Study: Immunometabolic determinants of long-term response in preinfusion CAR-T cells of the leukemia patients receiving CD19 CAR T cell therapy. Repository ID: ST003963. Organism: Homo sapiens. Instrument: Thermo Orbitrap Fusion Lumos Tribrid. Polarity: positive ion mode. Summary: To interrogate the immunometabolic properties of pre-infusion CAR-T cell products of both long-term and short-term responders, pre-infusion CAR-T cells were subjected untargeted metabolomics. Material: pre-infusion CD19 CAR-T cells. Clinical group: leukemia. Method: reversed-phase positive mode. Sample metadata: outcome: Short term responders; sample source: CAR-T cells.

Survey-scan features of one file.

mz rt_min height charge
126.055 1.24 6.0e5 -
138.055 1.24 3.2e5 -
175.108 1.24 2.4e5 -
154.050 1.24 1.8e5 -
204.087 1.24 1.5e5 -
608.089 1.25 4.2e5 1
426.991 1.25 2.5e5 -
138.136 1.25 1.7e5 -
405.009 1.25 1.6e5 -
630.071 1.26 7.4e5 1
549.972 1.26 6.6e5 -
652.053 1.26 5.2e5 -
577.966 1.26 3.7e5 -
186.076 1.26 1.6e5 -
674.034 1.27 2.1e5 -
143.997 1.28 3.3e5 -
176.972 1.28 2.8e5 -
159.969 1.29 5.8e5 -
622.783 1.29 1.5e5 -
144.997 1.30 1.8e5 -
604.042 1.30 1.7e5 -
168.013 1.30 1.5e5 -
560.079 1.31 9.9e5 1
135.117 1.31 3.5e5 -
259.245 1.31 3.0e5 -
115.075 1.31 3.0e5 -
143.070 1.31 2.8e5 -
157.061 1.31 2.8e5 -
181.122 1.31 2.5e5 -
149.961 1.31 2.4e5 -
202.088 1.31 1.7e5 -
537.166 1.31 1.7e5 -
172.992 1.31 1.6e5 -
183.077 1.32 1.9e5 -
140.071 1.32 1.7e5 -
172.977 1.33 3.4e5 -
582.061 1.33 3.1e5 1
177.956 1.33 1.7e5 -
137.132 1.34 1.1e6 -
130.982 1.34 3.6e5 -
